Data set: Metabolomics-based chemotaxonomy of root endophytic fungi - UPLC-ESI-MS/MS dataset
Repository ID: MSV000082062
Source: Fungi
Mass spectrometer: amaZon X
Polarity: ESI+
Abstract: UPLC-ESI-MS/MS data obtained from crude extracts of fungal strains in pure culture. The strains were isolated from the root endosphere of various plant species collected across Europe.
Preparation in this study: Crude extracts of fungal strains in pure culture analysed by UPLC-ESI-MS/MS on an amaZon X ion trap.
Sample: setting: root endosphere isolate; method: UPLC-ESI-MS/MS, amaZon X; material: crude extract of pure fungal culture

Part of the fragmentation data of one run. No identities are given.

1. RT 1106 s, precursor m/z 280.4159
TOP (60-100%): 180.0314
MID (5-25%): 153.0178 182.0672
LOW (0-5%): 148.0438 150.0403 230.0043

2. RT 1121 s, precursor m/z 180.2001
TOP (60-100%): 159.8910
MID (5-25%): 120.0118 152.9388 155.9829 160.8458 177.9319
LOW (0-5%): 157.1169 158.8608 161.9480

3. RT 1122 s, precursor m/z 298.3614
TOP (60-100%): 280.0312
HIGH (25-60%): 180.0276
LOW (0-5%): 148.0399 182.0916 199.9327 217.9297 281.1615

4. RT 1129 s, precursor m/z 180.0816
TOP (60-100%): 159.9351
MID (5-25%): 120.0490 158.9386 160.8752 161.8060 177.9154
LOW (0-5%): 137.9278 138.9600 139.0863 153.0139 162.9839 163.8963 165.0531

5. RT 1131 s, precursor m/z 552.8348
TOP (60-100%): 361.8974
MID (5-25%): 359.8148 362.8857 434.0865 453.1758 455.2903 491.0503 491.3260 491.8308 492.0650 492.3923 492.5725 492.8145 493.3463 494.2150 495.1447 495.3912 495.8164 496.9547 498.2785 499.7550 500.3930 502.2857 505.7441 522.1238 522.5077 523.6180 523.7804 528.7359 528.9207 530.2189 533.3650 533.7527 536.0428 539.1006 550.8353

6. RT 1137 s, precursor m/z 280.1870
TOP (60-100%): 180.0272
MID (5-25%): 153.0481 161.9615 182.0682 231.0553 275.9024 276.8830 277.8629
LOW (0-5%): 125.0791 136.0038 147.9988 149.9806 165.0749 174.0330 181.0372 184.0320 230.0724 237.9369 248.0136 249.1190 257.8935 264.9152 278.3354

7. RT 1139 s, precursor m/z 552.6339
TOP (60-100%): 361.8819
HIGH (25-60%): 492.3044
MID (5-25%): 299.0936 359.8958 362.9217 452.2041 453.2157 454.1195 455.2666 473.0622 476.0526 478.5048 490.5572 491.1825 491.7627 492.7953 493.7542 494.1127 495.2573 499.2831 505.8069 507.5875 515.0911 522.6773 523.0468 523.2357 523.4667 524.2125 527.3015 527.9299 528.4239 528.7548 529.1043 531.6178 533.9940 542.7811

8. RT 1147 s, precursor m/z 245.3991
TOP (60-100%): 120.0899 172.9612
HIGH (25-60%): 149.0840 187.0609 197.1781 217.0356
MID (5-25%): 131.0838 134.9909 170.1783 199.1153 206.8032 221.8587 226.1491 231.9281 233.0220
LOW (0-5%): 133.9908 177.1779 227.2454

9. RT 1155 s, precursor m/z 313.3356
TOP (60-100%): 109.1255 123.0309
HIGH (25-60%): 125.0168 137.1281 221.2194 237.0930 239.0992 257.2215 258.2108 266.1823 297.3312 309.3358
MID (5-25%): 102.1074 110.8408 149.0676 151.1671 167.1395 172.1780 183.0845 236.1785 238.1469 253.1268 256.0536 269.9903 271.2101 280.0659 281.2717 285.8343 294.8036 296.1061 298.8032

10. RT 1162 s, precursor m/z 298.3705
TOP (60-100%): 280.0505
HIGH (25-60%): 180.0342
MID (5-25%): 181.0473 281.0643
LOW (0-5%): 153.0415 182.0256

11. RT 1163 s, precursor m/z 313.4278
TOP (60-100%): 125.0649 237.8972 239.1138 257.1558 284.8598
HIGH (25-60%): 100.1048 110.0774 122.9842 123.1366 137.0515 166.0219 177.2093 181.1471 186.1468 195.0642 219.1469 283.8206 292.7441 303.1091 303.3146
MID (5-25%): 126.9887 151.0599 174.9279 231.2718 296.2145
